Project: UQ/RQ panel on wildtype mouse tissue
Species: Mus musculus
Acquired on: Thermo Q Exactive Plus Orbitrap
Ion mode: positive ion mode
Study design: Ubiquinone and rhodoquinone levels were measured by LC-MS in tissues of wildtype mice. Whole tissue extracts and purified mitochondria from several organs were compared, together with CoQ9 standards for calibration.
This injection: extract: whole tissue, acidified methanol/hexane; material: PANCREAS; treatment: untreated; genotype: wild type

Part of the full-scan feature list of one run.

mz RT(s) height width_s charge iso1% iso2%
842.521 17 3.9e4 4 - - -
874.511 17 2.1e4 5 - - -
798.588 17 2.7e4 2 - - -
933.536 17 1.6e4 1 - - -
868.521 17 1.5e4 2 - - -
623.501 17 1.7e4 7 - - -
850.488 18 2.1e4 2 - - -
828.536 18 1.8e4 5 - - -
820.578 18 2.6e4 2 - - -
854.564 18 1.7e4 6 - - -
731.547 19 3.8e4 2 - - -
882.500 19 2.0e4 2 - - -
875.514 19 1.7e4 3 - - -
731.559 19 3.9e4 2 - - -
848.559 19 1.6e4 2 - - -
798.606 20 3.0e4 3 - - -
815.529 20 4.0e4 3 - - -
944.489 20 1.6e4 8 - - -
900.542 20 1.9e4 13 - - -
822.583 20 1.7e4 5 1 48 -
600.508 20 2.3e4 4 - - -
908.516 20 1.8e4 3 - - -
866.513 20 2.1e4 1 - - -
901.521 20 1.6e4 4 - - -
842.519 20 4.0e4 10 - - -
907.607 20 2.7e4 4 - - -
932.533 20 2.0e4 8 - - -
848.557 20 1.6e4 2 - - -
874.525 21 2.0e4 1 - - -
799.556 21 1.6e4 6 - - -
878.583 21 2.1e4 1 - - -
820.571 21 2.6e4 3 - - -
850.493 22 2.0e4 3 - - -
881.610 22 2.4e4 2 - - -
854.587 22 1.9e4 1 - - -
850.480 22 2.4e4 5 - - -
852.526 22 1.6e4 3 - - -
731.545 22 4.5e4 1 - - -
878.562 23 2.0e4 2 - - -
820.577 23 2.3e4 3 - - -
822.572 23 1.5e4 2 - - -
874.520 23 2.2e4 2 - - -
709.511 23 1.5e4 16 - - -
912.564 23 2.2e4 4 - - -
854.567 23 1.6e4 3 1 87 -
600.503 24 2.1e4 3 - - -
883.510 24 2.0e4 9 - - -
874.515 24 2.1e4 3 - - -
866.505 24 1.9e4 1 - - -
894.541 24 1.8e4 2 - - -
865.566 24 1.6e4 2 - - -
878.584 24 2.1e4 2 - - -
881.613 25 2.4e4 1 - - -
908.525 25 1.6e4 4 - - -
848.558 25 2.0e4 4 - - -
933.536 25 1.6e4 8 - - -
665.462 25 1.8e4 2 - - -
884.518 26 2.7e4 12 - - -
874.535 26 2.1e4 1 - - -
850.485 26 1.7e4 1 - - -
866.513 26 1.7e4 2 - - -
759.279 26 2.0e4 1 - - -
877.557 26 2.7e4 6 - - -
846.614 26 1.5e4 2 - - -
862.526 26 2.4e4 9 - - -
822.573 26 2.0e4 3 - - -
842.510 27 3.1e4 1 - - -
912.567 27 2.2e4 1 - - -
799.554 27 1.6e4 1 - - -
815.534 27 4.5e4 27 - - -
878.572 27 2.3e4 3 - - -
903.590 27 3.2e4 18 - - -
928.754 27 2.6e4 1 - - -
821.563 27 1.9e4 5 - - -
875.516 27 1.6e4 1 - - -
881.587 27 2.4e4 1 - - -
828.538 27 2.3e4 14 1 64 -
874.529 27 2.1e4 2 - - -
848.552 27 2.1e4 2 - - -
916.524 27 2.0e4 1 - - -
600.511 27 2.8e4 5 - - -
854.575 28 2.4e4 2 - - -
631.560 28 1.6e4 7 - - -
912.552 28 2.4e4 7 - - -
864.561 28 3.2e4 12 - - -
918.541 28 1.5e4 2 - - -
729.556 28 3.9e4 6 - - -
678.477 28 2.3e4 3 - - -
866.660 28 2.3e4 2 - - -
907.607 28 3.5e4 7 - - -
759.281 28 3.1e4 3 - - -
954.787 28 2.1e4 3 - - -
892.660 28 1.5e4 2 - - -
723.508 28 3.0e4 5 - - -
779.562 28 2.4e4 7 - - -
800.654 28 2.3e4 3 - - -
782.271 28 1.9e4 2 - - -
610.524 28 1.7e4 5 - - -
928.770 28 4.2e4 3 1 57 -
764.617 28 3.6e4 2 - - -
822.612 28 3.5e4 2 - - -
907.595 28 3.2e4 1 - - -
680.480 28 2.8e4 6 1 49 -
758.937 28 2.4e4 4 - - -
810.911 28 2.4e4 1 - - -
634.450 28 2.3e4 4 - - -
802.637 28 2.3e4 3 - - -
826.557 28 2.2e4 4 - - -
902.752 28 2.2e4 3 - - -
900.745 28 2.0e4 3 - - -
654.553 28 1.8e4 4 - - -
642.517 28 1.8e4 2 - - -
820.575 29 4.0e4 6 - - -
620.435 29 3.4e4 4 - - -
737.582 29 3.2e4 4 - - -
707.538 29 3.1e4 4 - - -
881.592 29 3.0e4 1 - - -
688.523 29 1.7e4 6 - - -
616.460 29 1.6e4 6 - - -
913.589 29 1.5e4 1 - - -
831.556 29 3.0e4 4 - - -
928.580 29 2.3e4 4 - - -
708.510 29 3.3e4 11 - - -
665.461 29 2.1e4 6 - - -
608.387 29 2.1e4 1 - - -
890.584 29 3.7e4 5 - - -
600.503 29 2.9e4 2 - - -
884.525 29 2.4e4 6 - - -
865.569 29 2.1e4 8 - - -
856.562 29 2.0e4 1 - - -
644.498 29 1.7e4 4 - - -
878.575 29 2.7e4 2 1 50 -
877.566 29 2.6e4 2 - - -
862.529 29 2.5e4 5 - - -
623.501 29 1.6e4 7 - - -
864.558 29 3.2e4 3 - - -
882.489 29 2.0e4 3 - - -
877.554 30 2.9e4 3 - - -
881.613 30 2.5e4 3 - - -
927.511 30 1.7e4 1 - - -
849.557 30 1.5e4 1 - - -
916.527 30 1.9e4 2 - - -
942.485 30 4.0e4 17 1 47 32
900.549 30 1.7e4 1 - - -
868.503 30 1.5e4 2 - - -
843.526 31 1.7e4 4 - - -
875.528 31 1.6e4 2 - - -
890.592 31 2.8e4 3 - - -
917.515 31 1.6e4 3 - - -
774.530 31 4.6e4 2 - - -
931.515 31 3.0e4 4 - - -
883.519 31 1.7e4 1 - - -
874.521 31 2.4e4 2 - - -
854.565 31 1.8e4 3 - - -
907.607 31 2.9e4 2 - - -
878.583 31 2.6e4 2 - - -
932.530 31 1.8e4 3 - - -
848.552 31 2.1e4 1 - - -
706.535 32 2.5e4 2 - - -
900.538 32 1.7e4 1 - - -
883.507 32 1.6e4 2 - - -
864.564 32 2.4e4 2 - - -
775.547 32 1.8e4 1 - - -
842.527 33 1.8e4 1 - - -
759.215 33 1.7e4 3 - - -
862.546 34 1.7e4 2 - - -
882.498 34 1.5e4 1 - - -
848.552 35 1.7e4 2 - - -
874.516 35 1.8e4 3 - - -
931.520 36 3.3e4 11 - - -
774.549 36 1.9e4 3 - - -
903.575 36 1.7e4 3 - - -
874.537 36 2.2e4 1 - - -
943.484 36 2.2e4 9 - - -
957.528 36 2.1e4 26 1 74 -
877.563 36 2.4e4 2 - - -
842.520 37 3.3e4 4 - - -
774.530 37 2.9e4 1 - - -
850.486 37 2.0e4 2 - - -
878.578 37 2.6e4 5 1 31 -
820.564 37 2.2e4 3 - - -
874.526 37 2.1e4 2 - - -
900.541 37 1.6e4 6 - - -
819.587 38 4.4e4 64 - - -
741.527 38 4.4e4 53 - - -
774.529 38 4.2e4 1 - - -
704.567 38 2.8e4 4 - - -
883.514 38 1.6e4 8 - - -
820.576 38 2.4e4 5 - - -
765.519 38 3.6e4 27 - - -
864.563 38 2.8e4 12 1 66 -
722.507 38 2.6e4 7 - - -
882.477 38 1.8e4 1 - - -
831.554 38 1.8e4 2 - - -
815.534 38 4.0e4 4 - - -
774.549 39 4.0e4 13 - - -
602.522 39 2.2e4 24 - - -
861.527 39 2.9e4 16 - - -
758.799 39 2.5e4 65 - - -
852.523 39 1.9e4 2 - - -
848.466 39 1.5e4 1 - - -
739.550 39 4.5e4 46 - - -
842.517 39 3.2e4 3 1 63 -
890.590 39 2.8e4 13 - - -
894.536 39 1.5e4 3 - - -
797.589 39 2.9e4 3 - - -
779.564 39 1.7e4 8 - - -
874.513 39 2.2e4 1 - - -
966.470 39 1.5e4 1 - - -
731.564 40 4.2e4 3 - - -
616.461 40 1.7e4 3 - - -
854.564 40 1.7e4 3 - - -
706.537 40 3.6e4 41 - - -
729.556 40 2.1e4 4 - - -
912.552 40 2.1e4 10 - - -
850.483 40 1.9e4 1 - - -
653.546 40 3.5e4 157 - - -
758.342 40 2.5e4 66 - - -
852.507 40 2.1e4 6 - - -
731.578 40 3.9e4 4 - - -
842.513 40 3.5e4 12 - - -
854.579 40 2.1e4 1 - - -
881.612 40 2.7e4 4 - - -
704.563 41 2.5e4 3 - - -
842.664 41 2.0e4 5 - - -
798.609 41 3.6e4 5 - - -
868.497 41 1.7e4 5 - - -
839.542 41 3.6e4 16 - - -
862.531 41 2.2e4 21 - - -
874.527 41 2.4e4 2 - - -
844.529 41 2.2e4 1 - - -
775.538 42 2.0e4 2 - - -
868.485 42 1.8e4 1 - - -
852.523 42 1.9e4 2 - - -
815.697 42 3.8e4 17 - - -
884.517 42 2.5e4 11 - - -
737.579 42 1.8e4 21 - - -
874.527 43 2.2e4 1 - - -
758.279 43 3.1e4 103 1 55 -
826.556 43 1.6e4 1 - - -
930.600 43 1.7e4 9 - - -
655.566 43 1.7e4 17 - - -
842.661 43 2.5e4 1 - - -
830.554 43 3.4e4 3 - - -
758.855 43 3.3e4 127 - - -
601.338 43 3.0e4 2 - - -
928.579 43 2.6e4 10 1 59 -
900.556 43 1.7e4 1 - - -
874.514 44 2.4e4 1 - - -
680.480 44 3.0e4 3 1 57 -
877.558 44 2.9e4 10 - - -
854.586 44 2.5e4 3 - - -
852.523 44 1.8e4 1 - - -
868.496 44 1.6e4 2 - - -
831.541 44 1.9e4 1 - - -
760.215 44 1.7e4 5 - - -
875.517 44 2.1e4 2 - - -
709.512 44 1.7e4 2 - - -
847.539 44 1.5e4 3 - - -
878.580 45 2.6e4 3 - - -
872.551 45 1.5e4 2 - - -
731.584 45 3.1e4 3 - - -
821.528 45 3.0e4 3 - - -
842.663 45 2.4e4 12 1 66 -
852.506 45 2.3e4 1 - - -
933.532 45 1.6e4 4 - - -
886.547 45 3.9e4 207 - - -
833.441 45 3.1e4 3 - - -
932.500 45 2.3e4 2 - - -
933.526 45 1.7e4 3 - - -
900.545 45 1.7e4 9 - - -
912.561 45 2.0e4 2 - - -
929.577 45 1.6e4 2 - - -
829.532 45 1.6e4 5 - - -
815.532 45 4.0e4 10 - - -
916.532 45 3.2e4 3 - - -
934.520 45 2.0e4 3 - - -
901.529 45 1.9e4 3 - - -
826.574 46 4.5e4 3 1 48 -
757.559 46 4.4e4 64 - - -
850.553 46 2.6e4 3 - - -
908.533 46 1.7e4 1 - - -
846.526 46 3.1e4 3 - - -
931.516 46 2.8e4 7 - - -
918.537 46 2.0e4 2 - - -
828.515 46 2.8e4 2 - - -
917.522 46 1.6e4 3 - - -
866.511 46 1.5e4 1 - - -
831.554 46 2.2e4 8 - - -
723.509 46 1.9e4 18 - - -
718.289 46 1.7e4 2 - - -
830.554 47 4.6e4 9 - - -
722.507 47 2.8e4 15 - - -
852.503 47 2.4e4 1 - - -
912.553 47 2.1e4 34 - - -
844.530 47 1.6e4 1 - - -
718.279 47 1.5e4 5 - - -
874.505 47 2.7e4 1 - - -
704.567 47 2.5e4 10 - - -
852.521 47 1.7e4 1 - - -
826.560 47 1.7e4 2 - - -
693.526 48 2.4e4 30 - - -
775.551 48 1.9e4 9 - - -
820.579 48 2.5e4 5 - - -
877.553 48 2.3e4 3 - - -
878.584 48 2.1e4 2 - - -
729.558 48 2.3e4 36 - - -
881.593 49 2.4e4 2 - - -
878.566 49 1.8e4 3 - - -
798.612 49 2.8e4 1 - - -
600.503 49 1.9e4 17 - - -
779.562 49 1.6e4 3 - - -
868.494 49 2.2e4 5 - - -
882.493 49 1.5e4 4 - - -
798.603 49 2.8e4 2 - - -
907.600 49 2.3e4 3 - - -
864.572 50 2.2e4 2 - - -
875.512 50 1.6e4 2 - - -
928.583 50 1.9e4 4 - - -
850.482 50 1.7e4 3 - - -
932.528 50 1.5e4 2 1 79 -
907.611 51 2.7e4 3 - - -
865.568 51 1.8e4 6 - - -
866.508 51 1.5e4 2 - - -
890.592 51 2.6e4 4 - - -
768.265 51 2.2e4 14 - - -
878.566 51 2.1e4 6 - - -
869.497 52 1.6e4 2 - - -
799.559 52 1.6e4 5 - - -
856.531 52 1.6e4 2 - - -
798.606 52 3.6e4 2 - - -
601.336 52 2.1e4 7 1 40 -
864.564 52 3.0e4 13 - - -
820.566 52 2.4e4 2 - - -
824.595 53 1.9e4 2 1 53 -
815.542 53 3.3e4 1 - - -
830.549 53 3.0e4 3 - - -
853.504 53 2.1e4 2 - - -
824.606 53 2.1e4 1 1 47 -
688.576 53 2.2e4 1 1 55 -
854.567 53 1.7e4 4 - - -
843.522 53 1.8e4 5 - - -
798.592 54 4.0e4 3 - - -
857.529 54 1.6e4 6 - - -
869.496 54 1.5e4 3 - - -
828.524 54 1.8e4 5 - - -
853.517 55 1.5e4 8 - - -
890.592 55 2.5e4 5 - - -
881.608 55 2.7e4 3 - - -
868.489 55 2.0e4 3 - - -
775.539 55 1.6e4 1 - - -
820.587 55 2.1e4 2 - - -
877.554 55 2.1e4 6 - - -
878.576 55 2.1e4 2 - - -
820.574 56 2.4e4 2 - - -
868.470 56 2.2e4 3 - - -
704.567 56 2.4e4 5 - - -
665.465 56 4.1e4 2 1 20 -
932.527 56 1.6e4 3 - - -
775.546 57 1.9e4 2 - - -
820.587 57 2.2e4 1 - - -
779.558 57 1.6e4 3 - - -
931.521 57 2.3e4 10 - - -
928.580 57 1.6e4 4 - - -
877.548 57 2.1e4 4 - - -
928.776 57 1.7e4 65 - - -
865.568 57 1.5e4 4 - - -
779.566 57 1.6e4 6 - - -
820.577 58 2.5e4 2 - - -
874.514 58 2.5e4 11 - - -
878.571 58 2.3e4 3 - - -
775.551 58 1.6e4 3 - - -
815.534 58 3.9e4 6 - - -
774.531 58 3.0e4 3 - - -
843.672 58 1.6e4 6 - - -
928.570 59 1.8e4 1 - - -
881.609 59 2.6e4 5 - - -
861.527 59 2.6e4 11 - - -
868.491 59 2.0e4 2 - - -
853.521 59 1.9e4 3 - - -
931.533 59 1.7e4 1 - - -
928.581 59 1.6e4 5 - - -
774.551 60 2.5e4 3 - - -
890.598 60 2.1e4 2 - - -
903.572 60 1.9e4 1 - - -
828.529 60 1.8e4 1 - - -
864.569 60 2.7e4 10 - - -
704.563 60 2.3e4 1 - - -
903.589 60 2.7e4 9 - - -
722.503 60 2.2e4 3 - - -
722.513 60 2.6e4 1 - - -
844.610 60 1.5e4 3 - - -
884.519 61 2.8e4 10 - - -
737.579 61 1.7e4 12 - - -
878.582 61 2.0e4 1 - - -
877.555 61 2.0e4 6 - - -
831.556 61 1.8e4 8 - - -
875.516 61 1.7e4 9 - - -
850.499 61 1.7e4 1 - - -
848.552 61 2.2e4 5 - - -
